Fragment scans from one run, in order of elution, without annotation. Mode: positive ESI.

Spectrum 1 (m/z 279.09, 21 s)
Mz:149.0234 | y:100
Mz:279.0929 | y:34
Mz:219.0580 | y:7
Mz:57.0706 | y:6
Mz:161.8625 | y:4

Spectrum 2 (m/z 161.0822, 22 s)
Mz:161.0822 | y:100
Mz:120.0557 | y:89
Mz:93.0452 | y:66
Mz:68.0501 | y:43
Mz:121.0634 | y:31
Mz:96.0449 | y:23
Mz:95.0610 | y:20
Mz:79.0296 | y:11
Mz:119.0601 | y:10
Mz:107.0606 | y:9

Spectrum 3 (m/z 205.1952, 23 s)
Mz:149.1329 | y:100
Mz:205.1940 | y:89
Mz:107.0853 | y:78
Mz:109.1009 | y:71
Mz:135.1166 | y:61
Mz:148.8339 | y:55
Mz:163.1128 | y:48
Mz:72.9468 | y:47
Mz:170.8645 | y:45

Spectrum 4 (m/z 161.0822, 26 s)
Mz:161.0825 | y:100
Mz:120.0558 | y:93
Mz:93.0451 | y:77
Mz:68.0501 | y:35
Mz:121.0641 | y:34
Mz:95.0608 | y:28
Mz:96.0447 | y:26
Mz:119.0603 | y:24
Mz:111.0556 | y:17
Mz:105.0702 | y:11

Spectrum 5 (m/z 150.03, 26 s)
Mz:121.0287 | y:100
Mz:150.0266 | y:96
Mz:65.0392 | y:22
Mz:67.0296 | y:20
Mz:121.0397 | y:18
Mz:65.0491 | y:15
Mz:122.0320 | y:9

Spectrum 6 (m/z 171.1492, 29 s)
Mz:89.0714 | y:100
Mz:171.1492 | y:77
Mz:72.0450 | y:62
Mz:83.0861 | y:20

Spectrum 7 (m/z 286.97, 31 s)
Mz:174.9614 | y:100
Mz:139.0061 | y:92
Mz:280.8451 | y:24
Mz:63.0307 | y:19
Mz:108.0810 | y:19

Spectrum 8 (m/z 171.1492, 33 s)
Mz:89.0714 | y:100
Mz:171.1490 | y:73
Mz:72.0450 | y:71
Mz:83.0862 | y:10

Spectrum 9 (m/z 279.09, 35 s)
Mz:149.0233 | y:100
Mz:279.0938 | y:27
Mz:57.0707 | y:6
Mz:209.8373 | y:4
Mz:219.0564 | y:4
Mz:177.0678 | y:4
Mz:85.0566 | y:3

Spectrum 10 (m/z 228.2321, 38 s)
Mz:228.2323 | y:100
Mz:206.1795 | y:6
Mz:221.8846 | y:6
Mz:53.9023 | y:5
Mz:127.1360 | y:5
Mz:95.0224 | y:5

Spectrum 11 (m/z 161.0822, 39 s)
Mz:120.0559 | y:100
Mz:161.0826 | y:100
Mz:93.0452 | y:87
Mz:68.0501 | y:43
Mz:121.0636 | y:32
Mz:96.0449 | y:29
Mz:119.0606 | y:26
Mz:134.0713 | y:22
Mz:95.0607 | y:12
Mz:79.0297 | y:12

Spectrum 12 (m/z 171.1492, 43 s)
Mz:89.0714 | y:100
Mz:171.1495 | y:85
Mz:72.0450 | y:79
Mz:83.0861 | y:21

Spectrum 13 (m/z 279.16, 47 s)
Mz:149.0232 | y:100
Mz:57.0705 | y:5
Mz:219.0567 | y:5
Mz:132.1498 | y:3

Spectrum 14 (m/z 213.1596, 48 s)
Mz:88.0761 | y:100
Mz:64.9313 | y:34
Mz:64.9277 | y:13
Mz:83.0861 | y:6

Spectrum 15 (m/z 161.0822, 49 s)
Mz:161.0820 | y:100
Mz:120.0557 | y:60
Mz:121.0636 | y:48
Mz:93.0450 | y:37
Mz:134.0712 | y:23
Mz:68.0500 | y:21
Mz:79.0295 | y:15
Mz:96.0447 | y:11
Mz:119.0605 | y:10
Mz:95.0607 | y:9

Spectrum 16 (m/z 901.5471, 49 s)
Mz:545.2177 | y:100
Mz:573.2125 | y:26
Mz:529.2230 | y:24
Mz:499.2119 | y:24
Mz:517.2228 | y:23
Mz:546.2209 | y:21
Mz:605.2388 | y:12
Mz:555.2017 | y:7
Mz:518.2277 | y:6
Mz:527.2066 | y:6

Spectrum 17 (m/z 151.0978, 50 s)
Mz:61.0113 | y:100
Mz:120.9406 | y:44
Mz:135.9275 | y:23
Mz:72.9377 | y:19
Mz:128.9711 | y:15
Mz:138.9509 | y:13
Mz:146.9816 | y:13
Mz:151.0976 | y:13
Mz:102.9302 | y:10
Mz:111.0793 | y:9

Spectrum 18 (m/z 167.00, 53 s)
Mz:157.0110 | y:100
Mz:134.9198 | y:93
Mz:79.0218 | y:53
Mz:142.9669 | y:52
Mz:61.0113 | y:34
Mz:152.9304 | y:23
Mz:139.0003 | y:21
Mz:116.9095 | y:18
Mz:78.0140 | y:18
Mz:141.0161 | y:17

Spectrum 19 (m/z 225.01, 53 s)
Mz:62.0191 | y:100
Mz:165.0066 | y:70
Mz:137.0118 | y:22
Mz:71.9299 | y:18
Mz:61.0113 | y:15
Mz:55.9351 | y:14
Mz:146.9960 | y:13
Mz:90.9481 | y:11
Mz:118.9250 | y:10
Mz:183.0172 | y:9

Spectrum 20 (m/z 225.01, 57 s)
Mz:62.0192 | y:100
Mz:165.0067 | y:88
Mz:137.0118 | y:27
Mz:71.9299 | y:18
Mz:146.9960 | y:16
Mz:61.0113 | y:15
Mz:90.9482 | y:13
Mz:55.9351 | y:12
Mz:155.0224 | y:11
Mz:118.9253 | y:11

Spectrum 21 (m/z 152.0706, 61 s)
Mz:152.0706 | y:100
Mz:107.0495 | y:54
Mz:134.0602 | y:30
Mz:106.0655 | y:30
Mz:135.0441 | y:30
Mz:79.0548 | y:11
Mz:109.0651 | y:6
Mz:91.0547 | y:3
Mz:124.0759 | y:3
Mz:81.0704 | y:3

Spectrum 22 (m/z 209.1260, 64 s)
Mz:203.9383 | y:100
Mz:209.1260 | y:95
Mz:185.9278 | y:49
Mz:81.0703 | y:19
Mz:185.9642 | y:17
Mz:186.9281 | y:16
Mz:145.0679 | y:12
Mz:184.9688 | y:10
Mz:134.9197 | y:10
Mz:167.9531 | y:10

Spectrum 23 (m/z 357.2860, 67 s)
Mz:227.1752 | y:100
Mz:114.0916 | y:95
Mz:244.2017 | y:54
Mz:357.2857 | y:46
Mz:131.1179 | y:33
Mz:340.2586 | y:32
Mz:209.1647 | y:24
Mz:96.0811 | y:15
Mz:339.2751 | y:13
Mz:322.2491 | y:10

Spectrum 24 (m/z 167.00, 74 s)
Mz:157.0109 | y:100
Mz:134.9198 | y:56
Mz:142.9669 | y:38
Mz:79.0218 | y:23
Mz:61.0113 | y:22
Mz:139.0002 | y:19
Mz:141.0159 | y:16
Mz:152.9302 | y:15
Mz:116.9094 | y:13
Mz:88.9529 | y:9

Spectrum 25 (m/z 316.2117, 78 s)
Mz:216.1229 | y:100
Mz:159.0652 | y:24
Mz:176.0915 | y:23
Mz:316.2109 | y:17
Mz:114.0914 | y:11
Mz:85.0651 | y:5
Mz:102.0917 | y:5
Mz:84.0813 | y:5

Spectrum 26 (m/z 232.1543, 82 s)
Mz:114.0915 | y:100
Mz:214.1436 | y:27
Mz:132.1020 | y:18
Mz:101.0601 | y:5
Mz:96.0812 | y:5
Mz:115.0945 | y:4
Mz:55.0549 | y:4
Mz:115.0755 | y:4
Mz:69.0705 | y:4
Mz:215.1470 | y:3

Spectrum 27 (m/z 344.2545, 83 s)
Mz:114.0915 | y:100
Mz:227.1751 | y:36
Mz:131.1179 | y:19
Mz:326.2434 | y:16
Mz:244.2015 | y:13
Mz:228.1594 | y:12
Mz:327.2249 | y:10
Mz:89.0602 | y:6
Mz:96.0814 | y:5
Mz:214.1435 | y:4

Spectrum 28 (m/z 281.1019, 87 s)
Mz:81.0340 | y:100
Mz:221.0807 | y:63
Mz:204.0780 | y:35
Mz:191.0699 | y:30
Mz:63.9060 | y:27
Mz:263.0910 | y:27
Mz:234.0882 | y:22
Mz:220.0718 | y:21
Mz:63.9098 | y:19
Mz:235.0966 | y:19

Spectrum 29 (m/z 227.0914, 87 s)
Mz:167.0703 | y:100
Mz:178.0625 | y:79
Mz:209.0807 | y:29
Mz:166.0623 | y:27
Mz:195.0654 | y:21
Mz:181.0860 | y:20
Mz:139.0756 | y:18
Mz:167.0036 | y:15
Mz:183.0653 | y:9
Mz:135.0443 | y:8

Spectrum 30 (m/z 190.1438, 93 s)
Mz:130.1227 | y:100
Mz:112.1123 | y:87
Mz:95.0859 | y:40
Mz:172.1327 | y:27
Mz:88.0398 | y:26
Mz:146.9464 | y:20
Mz:79.0218 | y:15
Mz:126.1280 | y:15
Mz:119.0858 | y:12
Mz:133.1018 | y:10

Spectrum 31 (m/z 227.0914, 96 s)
Mz:181.0495 | y:100
Mz:73.0290 | y:40
Mz:140.0468 | y:38
Mz:155.0703 | y:37
Mz:209.0808 | y:14
Mz:167.0037 | y:10
Mz:123.0440 | y:9
Mz:182.0527 | y:7
Mz:181.0852 | y:4
Mz:55.0185 | y:4

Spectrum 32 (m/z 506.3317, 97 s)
Mz:506.3311 | y:100
Mz:63.9306 | y:13
Mz:79.0214 | y:1
Mz:264.8201 | y:1
Mz:88.0456 | y:1
Mz:73.0736 | y:1
Mz:138.0849 | y:1

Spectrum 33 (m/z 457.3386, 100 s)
Mz:114.0915 | y:100
Mz:227.1751 | y:48
Mz:228.1590 | y:19
Mz:244.2016 | y:16
Mz:131.1179 | y:14
Mz:63.9412 | y:14
Mz:439.3275 | y:12
Mz:340.2587 | y:11
Mz:96.0811 | y:9
Mz:357.2880 | y:8

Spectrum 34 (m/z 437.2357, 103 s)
Mz:437.2353 | y:100
Mz:149.0232 | y:7
Mz:412.9068 | y:1
Mz:403.7116 | y:1
Mz:202.0841 | y:1
Mz:79.0217 | y:1
Mz:335.8013 | y:1
Mz:106.9564 | y:1

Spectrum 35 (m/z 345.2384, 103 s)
Mz:114.0916 | y:100
Mz:228.1592 | y:53
Mz:327.2273 | y:21
Mz:245.1859 | y:16
Mz:132.1019 | y:16
Mz:227.1759 | y:8
Mz:96.0813 | y:8
Mz:55.0548 | y:3
Mz:229.1618 | y:3

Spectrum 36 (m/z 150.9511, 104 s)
Mz:61.0113 | y:100
Mz:120.9406 | y:39
Mz:150.9510 | y:36
Mz:135.9277 | y:17
Mz:72.9377 | y:17
Mz:138.9509 | y:13
Mz:105.9632 | y:13
Mz:107.9602 | y:12
Mz:102.9300 | y:10
Mz:90.9481 | y:9

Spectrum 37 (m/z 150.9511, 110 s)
Mz:61.0113 | y:100
Mz:120.9406 | y:41
Mz:150.9509 | y:34
Mz:135.9276 | y:22
Mz:72.9377 | y:19
Mz:138.9510 | y:16
Mz:107.9601 | y:15
Mz:105.9633 | y:14
Mz:102.9302 | y:9
Mz:128.0195 | y:9

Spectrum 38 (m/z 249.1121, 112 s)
Mz:249.1119 | y:100
Mz:159.0804 | y:76
Mz:187.0753 | y:53
Mz:131.0855 | y:36
Mz:204.0780 | y:34
Mz:189.0908 | y:29
Mz:161.0960 | y:25
Mz:129.0700 | y:24
Mz:231.1008 | y:21
Mz:157.0648 | y:18

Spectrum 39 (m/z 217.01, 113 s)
Mz:157.0109 | y:100
Mz:115.0949 | y:14
Mz:61.0113 | y:13
Mz:114.0916 | y:11
Mz:139.0002 | y:7
Mz:217.0135 | y:3
Mz:174.9848 | y:3

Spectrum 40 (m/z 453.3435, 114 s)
Mz:209.1647 | y:100
Mz:114.0915 | y:93
Mz:322.2484 | y:82
Mz:435.3325 | y:45
Mz:453.3430 | y:44
Mz:226.1911 | y:31
Mz:228.1592 | y:30
Mz:96.0811 | y:28
Mz:227.1751 | y:15
Mz:113.1076 | y:15

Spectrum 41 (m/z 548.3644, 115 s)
Mz:89.0601 | y:100
Mz:63.8694 | y:48
Mz:133.0859 | y:32
Mz:87.0445 | y:5
Mz:135.4967 | y:3

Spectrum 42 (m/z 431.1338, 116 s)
Mz:233.0440 | y:100
Mz:179.0338 | y:60
Mz:245.0442 | y:58
Mz:205.0493 | y:33
Mz:275.0552 | y:29
Mz:299.0909 | y:25
Mz:263.0554 | y:18
Mz:257.0439 | y:15
Mz:197.0442 | y:15
Mz:147.0438 | y:15

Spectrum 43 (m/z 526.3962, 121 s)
Mz:114.0915 | y:100
Mz:227.1752 | y:20
Mz:228.1592 | y:17
Mz:340.2584 | y:8
Mz:244.2014 | y:7
Mz:209.1649 | y:7
Mz:341.2419 | y:6
Mz:322.2488 | y:5
Mz:357.2856 | y:5
Mz:226.1910 | y:4

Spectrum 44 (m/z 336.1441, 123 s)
Mz:264.0864 | y:100
Mz:276.1226 | y:36
Mz:336.1423 | y:13
Mz:290.1383 | y:11
Mz:265.0890 | y:9
Mz:278.1017 | y:6
Mz:318.1323 | y:6
Mz:249.0634 | y:4

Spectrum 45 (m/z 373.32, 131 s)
Mz:294.9545 | y:100
Mz:114.0916 | y:49
Mz:225.8859 | y:19
Mz:295.9551 | y:14
Mz:227.1746 | y:6
Mz:61.0112 | y:4
Mz:319.8585 | y:4
Mz:79.0220 | y:3
Mz:264.0301 | y:3
Mz:192.8215 | y:3

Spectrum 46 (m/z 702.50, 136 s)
Mz:701.4933 | y:100
Mz:702.4964 | y:86

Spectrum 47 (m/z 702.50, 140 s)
Mz:702.4963 | y:100
Mz:65.8811 | y:1
Mz:170.1615 | y:1

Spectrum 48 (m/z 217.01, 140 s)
Mz:157.0109 | y:100
Mz:114.0915 | y:65
Mz:61.0113 | y:13
Mz:139.0002 | y:8
Mz:115.0949 | y:5
Mz:174.9846 | y:3

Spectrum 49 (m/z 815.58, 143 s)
Mz:815.5801 | y:100
Mz:217.9778 | y:1
Mz:788.1471 | y:1
Mz:364.6929 | y:1
Mz:542.1936 | y:1
Mz:158.0590 | y:1
Mz:258.1179 | y:1
Mz:373.0667 | y:1

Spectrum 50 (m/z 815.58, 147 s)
Mz:815.5800 | y:100
Mz:64.0703 | y:9
Mz:64.0731 | y:4
Mz:64.0658 | y:3
Mz:736.9715 | y:1
Mz:61.0783 | y:1

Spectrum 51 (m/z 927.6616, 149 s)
Mz:927.6614 | y:100

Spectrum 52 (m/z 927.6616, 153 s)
Mz:927.6608 | y:100
Mz:64.5114 | y:4
Mz:64.5076 | y:3
Mz:607.0222 | y:1
Mz:606.2985 | y:1

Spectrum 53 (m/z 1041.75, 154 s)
Mz:1041.7482 | y:100
Mz:1040.7457 | y:83

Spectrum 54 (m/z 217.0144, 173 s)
Mz:157.0107 | y:100
Mz:61.0112 | y:14
Mz:139.0002 | y:7
Mz:217.0140 | y:4
Mz:174.9848 | y:4

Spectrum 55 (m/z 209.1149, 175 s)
Mz:203.9382 | y:100
Mz:186.9270 | y:45
Mz:185.9276 | y:40
Mz:168.9165 | y:25
Mz:185.9642 | y:21
Mz:184.9692 | y:18
Mz:209.1153 | y:12
Mz:134.9197 | y:6
Mz:121.0649 | y:5
Mz:93.0702 | y:5

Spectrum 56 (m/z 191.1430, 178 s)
Mz:191.1429 | y:100
Mz:109.1014 | y:65
Mz:107.0858 | y:54
Mz:173.1325 | y:50
Mz:135.0804 | y:46
Mz:121.1013 | y:40
Mz:131.0852 | y:33
Mz:150.9508 | y:31
Mz:61.0113 | y:29
Mz:133.1010 | y:28

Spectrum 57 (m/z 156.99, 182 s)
Mz:125.0025 | y:100
Mz:106.9921 | y:92
Mz:115.9641 | y:41
Mz:97.0079 | y:32
Mz:78.9974 | y:16
Mz:74.9380 | y:12
Mz:133.9744 | y:7
Mz:126.9553 | y:5
Mz:61.0113 | y:4
Mz:53.9398 | y:4

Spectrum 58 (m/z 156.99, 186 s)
Mz:125.0025 | y:100
Mz:106.9921 | y:92
Mz:115.9642 | y:46
Mz:97.0079 | y:31
Mz:78.9975 | y:18
Mz:74.9380 | y:13
Mz:133.9745 | y:7
Mz:126.9555 | y:6
Mz:92.9484 | y:5
Mz:53.9397 | y:4

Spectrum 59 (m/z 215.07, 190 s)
Mz:184.0493 | y:100
Mz:169.0261 | y:16
Mz:215.0697 | y:14
Mz:172.9517 | y:7
Mz:154.9773 | y:6
Mz:185.0540 | y:5
Mz:154.9413 | y:5
Mz:95.0860 | y:5
Mz:67.0546 | y:5
Mz:172.9889 | y:5

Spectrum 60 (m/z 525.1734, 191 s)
Mz:215.0676 | y:100
Mz:149.0597 | y:76
Mz:162.0673 | y:47
Mz:164.0831 | y:37
Mz:274.0807 | y:30
Mz:134.0725 | y:14
Mz:184.0492 | y:13
Mz:192.0778 | y:12
Mz:114.0916 | y:6
Mz:185.0568 | y:6

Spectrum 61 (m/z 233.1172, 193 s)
Mz:171.0803 | y:100
Mz:201.0909 | y:91
Mz:203.1064 | y:85
Mz:143.0854 | y:68
Mz:175.0752 | y:64
Mz:189.0905 | y:58
Mz:188.0831 | y:53
Mz:174.0674 | y:35
Mz:169.0647 | y:35
Mz:186.0674 | y:30

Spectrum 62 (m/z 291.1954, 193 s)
Mz:135.0803 | y:100
Mz:93.0703 | y:71
Mz:119.0858 | y:63
Mz:95.0860 | y:61
Mz:229.0862 | y:59
Mz:273.0763 | y:58
Mz:291.1944 | y:57
Mz:105.0702 | y:52
Mz:131.0856 | y:47
Mz:201.1639 | y:46

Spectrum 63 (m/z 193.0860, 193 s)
Mz:161.0595 | y:100
Mz:133.0647 | y:87
Mz:105.0701 | y:64
Mz:147.0802 | y:45
Mz:193.0857 | y:39
Mz:175.0752 | y:29
Mz:137.0956 | y:13
Mz:135.0437 | y:10
Mz:165.0910 | y:8
Mz:107.9602 | y:8

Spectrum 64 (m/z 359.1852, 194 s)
Mz:137.0596 | y:100
Mz:163.0750 | y:30
Mz:189.0899 | y:25
Mz:175.0750 | y:23
Mz:133.0649 | y:11
Mz:131.0490 | y:10
Mz:114.0916 | y:9
Mz:176.0786 | y:6
Mz:138.0674 | y:6
Mz:126.8805 | y:5

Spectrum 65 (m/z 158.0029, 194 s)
Mz:106.9921 | y:100
Mz:125.0025 | y:89
Mz:128.9507 | y:33
Mz:55.9351 | y:29
Mz:97.0079 | y:27
Mz:78.9974 | y:19
Mz:135.9452 | y:18
Mz:115.9642 | y:11
Mz:146.9611 | y:9
Mz:90.9480 | y:6

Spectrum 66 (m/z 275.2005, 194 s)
Mz:275.2004 | y:100
Mz:133.1011 | y:77
Mz:147.1167 | y:71
Mz:105.0701 | y:67
Mz:119.0857 | y:56
Mz:145.1008 | y:35
Mz:107.0858 | y:34
Mz:95.0857 | y:30
Mz:81.0704 | y:26
Mz:131.0857 | y:24

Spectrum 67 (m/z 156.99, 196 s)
Mz:125.0025 | y:100
Mz:106.9921 | y:94
Mz:115.9642 | y:52
Mz:97.0079 | y:31
Mz:78.9974 | y:19
Mz:74.9380 | y:15
Mz:133.9746 | y:8
Mz:126.9553 | y:6
Mz:92.9484 | y:5
Mz:53.9398 | y:4

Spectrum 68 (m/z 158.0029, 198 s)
Mz:106.9922 | y:100
Mz:125.0025 | y:98
Mz:128.9507 | y:36
Mz:55.9351 | y:28
Mz:97.0079 | y:28
Mz:78.9975 | y:19
Mz:135.9453 | y:17
Mz:115.9642 | y:10
Mz:146.9611 | y:9
Mz:117.9595 | y:7

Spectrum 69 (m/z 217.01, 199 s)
Mz:157.0108 | y:100
Mz:61.0113 | y:14
Mz:139.0000 | y:6
Mz:187.0754 | y:5
Mz:174.9841 | y:5
Mz:199.1478 | y:4
Mz:79.0215 | y:3
Mz:157.1012 | y:3

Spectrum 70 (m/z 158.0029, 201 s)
Mz:106.9922 | y:100
Mz:125.0026 | y:95
Mz:128.9508 | y:34
Mz:97.0079 | y:30
Mz:55.9351 | y:27
Mz:78.9975 | y:20
Mz:135.9452 | y:16
Mz:115.9642 | y:12
Mz:146.9611 | y:9
Mz:117.9596 | y:8

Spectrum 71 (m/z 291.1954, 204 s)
Mz:135.0803 | y:100
Mz:291.1946 | y:71
Mz:107.0494 | y:65
Mz:119.0855 | y:48
Mz:81.0703 | y:43
Mz:93.0701 | y:40
Mz:107.0857 | y:39
Mz:105.0699 | y:36
Mz:55.0549 | y:36
Mz:131.0854 | y:35

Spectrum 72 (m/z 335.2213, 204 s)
Mz:153.0910 | y:100
Mz:107.0857 | y:44
Mz:111.0806 | y:39
Mz:253.1427 | y:36
Mz:135.0805 | y:31
Mz:93.0701 | y:28
Mz:55.0549 | y:25
Mz:109.1013 | y:25
Mz:121.1012 | y:23
Mz:125.0963 | y:22

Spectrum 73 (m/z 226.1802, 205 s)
Mz:180.1745 | y:100
Mz:83.0860 | y:69
Mz:81.0703 | y:64
Mz:95.0859 | y:63
Mz:163.1479 | y:49
Mz:97.1016 | y:48
Mz:107.0858 | y:42
Mz:121.1012 | y:34
Mz:69.0705 | y:32
Mz:226.1798 | y:30

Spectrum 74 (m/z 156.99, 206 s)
Mz:125.0025 | y:100
Mz:106.9921 | y:96
Mz:115.9641 | y:46
Mz:97.0079 | y:32
Mz:78.9974 | y:17
Mz:74.9380 | y:14
Mz:133.9744 | y:8
Mz:126.9554 | y:5
Mz:92.9484 | y:5
Mz:53.9397 | y:4

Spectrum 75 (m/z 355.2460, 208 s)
Mz:355.2437 | y:100
Mz:337.2228 | y:43
Mz:319.2113 | y:17
Mz:114.0915 | y:14
Mz:308.8992 | y:5
Mz:201.0705 | y:4
Mz:247.1125 | y:4
Mz:219.0804 | y:4
Mz:233.0966 | y:4
Mz:74.9240 | y:3

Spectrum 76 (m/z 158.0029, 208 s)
Mz:106.9922 | y:100
Mz:125.0026 | y:95
Mz:128.9508 | y:32
Mz:97.0079 | y:29
Mz:55.9351 | y:25
Mz:78.9975 | y:21
Mz:135.9453 | y:15
Mz:115.9642 | y:11
Mz:146.9612 | y:8
Mz:117.9596 | y:8

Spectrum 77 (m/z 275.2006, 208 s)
Mz:119.0856 | y:100
Mz:133.1010 | y:95
Mz:147.1168 | y:85
Mz:105.0699 | y:80
Mz:275.2002 | y:78
Mz:95.0856 | y:50
Mz:81.0704 | y:44
Mz:91.0549 | y:42
Mz:145.1007 | y:36
Mz:93.0700 | y:30

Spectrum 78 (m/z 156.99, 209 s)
Mz:125.0025 | y:100
Mz:106.9921 | y:95
Mz:115.9642 | y:53
Mz:97.0079 | y:31
Mz:78.9975 | y:17
Mz:74.9380 | y:15
Mz:133.9746 | y:9
Mz:126.9555 | y:6
Mz:92.9484 | y:5
Mz:53.9398 | y:3

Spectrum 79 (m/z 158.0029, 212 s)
Mz:106.9921 | y:100
Mz:125.0025 | y:90
Mz:128.9507 | y:30
Mz:97.0079 | y:27
Mz:55.9351 | y:24
Mz:78.9975 | y:19
Mz:135.9453 | y:14
Mz:115.9642 | y:11
Mz:146.9612 | y:7
Mz:117.9596 | y:7

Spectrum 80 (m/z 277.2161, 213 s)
Mz:93.0702 | y:100
Mz:81.0703 | y:77
Mz:107.0857 | y:66
Mz:95.0858 | y:64
Mz:121.1012 | y:60
Mz:277.2158 | y:59
Mz:67.0547 | y:55
Mz:79.0547 | y:54
Mz:135.1168 | y:52
Mz:147.1168 | y:44

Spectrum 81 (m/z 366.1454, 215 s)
Mz:159.0416 | y:100
Mz:245.0470 | y:68
Mz:63.9981 | y:39
Mz:351.1194 | y:10
Mz:227.0343 | y:8
Mz:337.1954 | y:7
Mz:91.0548 | y:5
Mz:67.0549 | y:5
Mz:243.0312 | y:4
Mz:72.9376 | y:4

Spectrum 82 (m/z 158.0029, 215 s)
Mz:106.9922 | y:100
Mz:125.0026 | y:90
Mz:128.9508 | y:31
Mz:97.0080 | y:28
Mz:55.9351 | y:23
Mz:78.9975 | y:20
Mz:135.9453 | y:15
Mz:115.9643 | y:12
Mz:146.9613 | y:7
Mz:117.9596 | y:7

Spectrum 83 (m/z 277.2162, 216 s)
Mz:93.0702 | y:100
Mz:107.0858 | y:71
Mz:277.2156 | y:62
Mz:81.0703 | y:58
Mz:67.0548 | y:56
Mz:135.1167 | y:52
Mz:95.0859 | y:49
Mz:121.1012 | y:48
Mz:79.0546 | y:38
Mz:109.1016 | y:33

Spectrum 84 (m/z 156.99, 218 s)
Mz:125.0026 | y:100
Mz:106.9922 | y:93
Mz:115.9642 | y:55
Mz:97.0079 | y:30
Mz:78.9975 | y:17
Mz:74.9381 | y:16
Mz:133.9746 | y:9
Mz:92.9485 | y:5
Mz:126.9555 | y:5
Mz:53.9397 | y:3

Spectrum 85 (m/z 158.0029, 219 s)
Mz:106.9922 | y:100
Mz:125.0026 | y:88
Mz:128.9508 | y:31
Mz:97.0079 | y:28
Mz:55.9351 | y:24
Mz:78.9975 | y:19
Mz:135.9453 | y:15
Mz:115.9643 | y:11
Mz:117.9596 | y:7
Mz:146.9612 | y:7

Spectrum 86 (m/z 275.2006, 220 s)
Mz:275.2006 | y:100
Mz:133.1011 | y:76
Mz:105.0700 | y:72
Mz:119.0856 | y:72
Mz:147.1166 | y:72
Mz:93.0703 | y:45
Mz:95.0859 | y:44
Mz:81.0703 | y:44
Mz:91.0545 | y:43
Mz:159.1166 | y:41

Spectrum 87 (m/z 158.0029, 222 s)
Mz:106.9922 | y:100
Mz:125.0026 | y:88
Mz:128.9508 | y:30
Mz:97.0079 | y:26
Mz:55.9351 | y:23
Mz:78.9975 | y:19
Mz:135.9452 | y:15
Mz:115.9642 | y:14
Mz:117.9596 | y:9
Mz:146.9612 | y:7

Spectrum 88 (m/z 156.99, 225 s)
Mz:125.0026 | y:100
Mz:106.9922 | y:96
Mz:115.9642 | y:64
Mz:97.0079 | y:31
Mz:74.9381 | y:18
Mz:78.9975 | y:16
Mz:133.9746 | y:11
Mz:92.9484 | y:7
Mz:126.9555 | y:4
Mz:53.9398 | y:3

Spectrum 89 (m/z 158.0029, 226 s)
Mz:106.9921 | y:100
Mz:125.0025 | y:91
Mz:128.9507 | y:29
Mz:97.0079 | y:27
Mz:55.9351 | y:24
Mz:78.9975 | y:19
Mz:135.9452 | y:14
Mz:115.9642 | y:12
Mz:117.9596 | y:8
Mz:146.9611 | y:7

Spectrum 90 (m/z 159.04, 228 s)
Mz:103.0546 | y:100
Mz:128.9509 | y:89
Mz:106.9922 | y:74
Mz:125.0026 | y:71
Mz:55.9351 | y:71
Mz:135.9454 | y:44
Mz:97.0080 | y:26
Mz:117.9597 | y:25
Mz:146.9613 | y:22
Mz:78.9976 | y:17

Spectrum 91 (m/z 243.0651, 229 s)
Mz:185.0596 | y:100
Mz:213.0545 | y:87
Mz:197.0598 | y:66
Mz:225.0545 | y:64
Mz:173.0597 | y:63
Mz:243.0649 | y:63
Mz:157.0648 | y:38
Mz:175.0389 | y:32
Mz:195.0436 | y:28
Mz:201.0546 | y:26

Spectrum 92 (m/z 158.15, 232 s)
Mz:106.9922 | y:100
Mz:125.0026 | y:84
Mz:158.1539 | y:52
Mz:128.9508 | y:32
Mz:97.0079 | y:26
Mz:55.9351 | y:24
Mz:102.0916 | y:23
Mz:78.9975 | y:20
Mz:135.9453 | y:14
Mz:117.9597 | y:11

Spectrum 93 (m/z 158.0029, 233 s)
Mz:106.9922 | y:100
Mz:125.0026 | y:73
Mz:102.0916 | y:46
Mz:128.9508 | y:25
Mz:97.0079 | y:22
Mz:78.9975 | y:20
Mz:55.9351 | y:18
Mz:115.9642 | y:13
Mz:57.0705 | y:13
Mz:135.9453 | y:12

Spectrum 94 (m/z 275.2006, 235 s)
Mz:133.1012 | y:100
Mz:275.2002 | y:97
Mz:105.0702 | y:94
Mz:147.1167 | y:89
Mz:119.0856 | y:80
Mz:81.0703 | y:40
Mz:91.0545 | y:38
Mz:145.1012 | y:35
Mz:95.0858 | y:31
Mz:93.0702 | y:30

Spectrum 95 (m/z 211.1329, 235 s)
Mz:81.0340 | y:100
Mz:83.0860 | y:45
Mz:81.0704 | y:43
Mz:83.0496 | y:39
Mz:95.0495 | y:33
Mz:67.0548 | y:32
Mz:95.0858 | y:27
Mz:91.0546 | y:27
Mz:55.0549 | y:26
Mz:119.0857 | y:25

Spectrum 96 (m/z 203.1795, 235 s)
Mz:203.1792 | y:100
Mz:95.0859 | y:60
Mz:147.1167 | y:55
Mz:119.0856 | y:52
Mz:84.9601 | y:47
Mz:109.1014 | y:47
Mz:133.1012 | y:37
Mz:107.0858 | y:32
Mz:105.0701 | y:30
Mz:81.0704 | y:23

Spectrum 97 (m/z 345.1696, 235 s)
Mz:221.0806 | y:100
Mz:207.0653 | y:26
Mz:203.0699 | y:17
Mz:261.1112 | y:16
Mz:235.0963 | y:13
Mz:249.1118 | y:11
Mz:317.1749 | y:9
Mz:65.0684 | y:8
Mz:217.1219 | y:8
Mz:203.1062 | y:6

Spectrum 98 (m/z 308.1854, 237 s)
Mz:121.0648 | y:100
Mz:147.0804 | y:65
Mz:290.1750 | y:9
Mz:217.1232 | y:9
Mz:114.0915 | y:6
Mz:91.0544 | y:4
Mz:81.0702 | y:4
Mz:185.0956 | y:4
Mz:55.0549 | y:4
Mz:242.9538 | y:4

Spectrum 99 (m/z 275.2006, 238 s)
Mz:133.1012 | y:100
Mz:275.2005 | y:88
Mz:105.0702 | y:84
Mz:119.0857 | y:74
Mz:147.1169 | y:70
Mz:91.0546 | y:47
Mz:145.1011 | y:34
Mz:81.0703 | y:31
Mz:159.1168 | y:31
Mz:131.0856 | y:27

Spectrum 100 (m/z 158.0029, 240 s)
Mz:106.9922 | y:100
Mz:125.0026 | y:86
Mz:97.0079 | y:25
Mz:128.9508 | y:25
Mz:55.9351 | y:19
Mz:78.9975 | y:18
Mz:115.9642 | y:13
Mz:135.9453 | y:12
Mz:102.0916 | y:8
Mz:117.9596 | y:8

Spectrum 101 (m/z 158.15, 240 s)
Mz:106.9922 | y:100
Mz:125.0026 | y:91
Mz:128.9508 | y:32
Mz:97.0079 | y:28
Mz:55.9351 | y:26
Mz:158.1538 | y:20
Mz:78.9975 | y:20
Mz:135.9453 | y:16
Mz:117.9596 | y:12
Mz:102.0917 | y:9

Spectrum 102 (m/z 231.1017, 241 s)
Mz:171.0804 | y:100
Mz:199.0753 | y:97
Mz:173.0597 | y:79
Mz:143.0855 | y:77
Mz:201.0910 | y:74
Mz:169.0647 | y:55
Mz:187.0754 | y:54
Mz:141.0699 | y:52
Mz:115.0544 | y:34
Mz:129.0701 | y:23

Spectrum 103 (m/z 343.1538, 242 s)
Mz:123.0442 | y:100
Mz:151.0755 | y:90
Mz:137.0598 | y:62
Mz:138.0677 | y:58
Mz:240.2322 | y:55
Mz:173.0597 | y:33
Mz:187.0754 | y:32
Mz:157.0651 | y:20
Mz:135.0442 | y:20
Mz:177.0910 | y:16

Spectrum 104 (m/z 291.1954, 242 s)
Mz:135.0806 | y:100
Mz:109.0651 | y:55
Mz:145.1012 | y:49
Mz:81.0704 | y:49
Mz:119.0858 | y:48
Mz:131.0857 | y:42
Mz:147.0805 | y:40
Mz:79.0548 | y:40
Mz:107.0859 | y:37
Mz:67.0549 | y:35

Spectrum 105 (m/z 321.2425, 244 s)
Mz:95.0860 | y:100
Mz:107.0859 | y:43
Mz:81.0704 | y:40
Mz:105.0702 | y:37
Mz:119.0857 | y:33
Mz:145.1012 | y:32
Mz:133.1012 | y:32
Mz:69.0705 | y:30
Mz:109.1015 | y:30
Mz:121.1014 | y:28

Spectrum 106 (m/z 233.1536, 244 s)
Mz:189.1274 | y:100
Mz:187.1481 | y:30
Mz:205.1587 | y:23
Mz:117.0701 | y:17
Mz:145.1012 | y:16
Mz:233.1536 | y:16
Mz:159.1169 | y:14
Mz:215.1428 | y:14
Mz:187.1119 | y:14
Mz:91.0546 | y:12

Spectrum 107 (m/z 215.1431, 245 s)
Mz:215.1430 | y:100
Mz:187.1481 | y:71
Mz:145.1012 | y:51
Mz:187.1118 | y:42
Mz:186.1039 | y:38
Mz:159.1168 | y:38
Mz:172.1246 | y:26
Mz:173.0961 | y:22
Mz:200.1197 | y:21
Mz:197.1325 | y:20

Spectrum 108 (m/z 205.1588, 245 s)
Mz:205.1587 | y:100
Mz:187.1481 | y:34
Mz:83.0497 | y:28
Mz:145.1012 | y:17
Mz:121.1013 | y:17
Mz:149.0960 | y:16
Mz:147.1168 | y:12
Mz:107.0859 | y:9
Mz:135.1170 | y:8
Mz:159.1167 | y:8

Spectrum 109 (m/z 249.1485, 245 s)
Mz:249.1484 | y:100
Mz:213.1273 | y:10
Mz:231.1378 | y:3
Mz:203.1429 | y:2
Mz:185.1329 | y:1
Mz:189.1272 | y:1
Mz:214.1308 | y:1
Mz:234.1253 | y:1
Mz:161.0958 | y:1
Mz:198.1044 | y:1

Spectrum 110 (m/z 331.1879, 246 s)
Mz:274.2162 | y:100
Mz:275.2199 | y:30
Mz:331.1875 | y:16
Mz:285.8523 | y:15
Mz:205.1461 | y:5
Mz:309.1289 | y:5

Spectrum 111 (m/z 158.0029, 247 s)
Mz:106.9922 | y:100
Mz:125.0026 | y:84
Mz:128.9508 | y:25
Mz:97.0080 | y:24
Mz:78.9975 | y:20
Mz:55.9351 | y:19
Mz:115.9643 | y:16
Mz:135.9454 | y:11
Mz:117.9597 | y:10
Mz:74.9381 | y:6

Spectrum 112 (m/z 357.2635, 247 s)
Mz:95.0859 | y:100
Mz:107.0858 | y:31
Mz:81.0704 | y:26
Mz:257.2260 | y:26
Mz:133.1013 | y:25
Mz:119.0857 | y:24
Mz:173.1323 | y:22
Mz:201.1636 | y:22
Mz:69.0705 | y:22
Mz:145.1012 | y:22

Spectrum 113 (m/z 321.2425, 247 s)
Mz:95.0859 | y:100
Mz:81.0704 | y:46
Mz:107.0858 | y:43
Mz:119.0857 | y:38
Mz:145.1013 | y:33
Mz:105.0702 | y:33
Mz:133.1012 | y:32
Mz:121.1013 | y:30
Mz:93.0703 | y:30
Mz:69.0705 | y:29

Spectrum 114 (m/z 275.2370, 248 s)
Mz:95.0860 | y:100
Mz:81.0704 | y:73
Mz:105.0702 | y:70
Mz:145.1012 | y:65
Mz:119.0858 | y:61
Mz:257.2263 | y:57
Mz:107.0858 | y:57
Mz:275.2370 | y:57
Mz:133.1013 | y:53
Mz:159.1169 | y:52

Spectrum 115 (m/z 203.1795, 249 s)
Mz:203.1795 | y:100
Mz:95.0860 | y:56
Mz:147.1169 | y:40
Mz:109.1015 | y:33
Mz:107.0859 | y:29
Mz:133.1013 | y:21
Mz:121.1014 | y:20
Mz:81.0704 | y:18
Mz:105.0703 | y:17
Mz:119.0858 | y:15

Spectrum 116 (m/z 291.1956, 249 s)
Mz:95.0860 | y:100
Mz:119.0858 | y:92
Mz:81.0704 | y:80
Mz:245.2266 | y:77
Mz:107.0859 | y:73
Mz:69.0705 | y:73
Mz:161.1324 | y:59
Mz:121.1014 | y:58
Mz:133.1014 | y:55
Mz:93.0703 | y:52

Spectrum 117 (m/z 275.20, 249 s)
Mz:105.0702 | y:100
Mz:133.1014 | y:96
Mz:119.0858 | y:87
Mz:147.1169 | y:72
Mz:95.0860 | y:69
Mz:275.2003 | y:55
Mz:107.0859 | y:54
Mz:81.0704 | y:51
Mz:145.1012 | y:48
Mz:91.0547 | y:44

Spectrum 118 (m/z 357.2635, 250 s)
Mz:95.0859 | y:100
Mz:81.0705 | y:30
Mz:107.0857 | y:29
Mz:257.2253 | y:29
Mz:147.1166 | y:27
Mz:121.1011 | y:26
Mz:119.0857 | y:24
Mz:161.1325 | y:24
Mz:145.1008 | y:24
Mz:105.0699 | y:23

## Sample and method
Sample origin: Euphorbiaceae
MS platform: Q-Exactive Plus
Preparation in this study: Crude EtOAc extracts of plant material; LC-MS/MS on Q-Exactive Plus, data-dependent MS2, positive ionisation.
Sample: setting: New Caledonia; extract: ethyl acetate; material: plant crude extract; method: Q-Exactive Plus, ddMS2, positive mode
Project: New Caledonian Euphorbiaceae part2
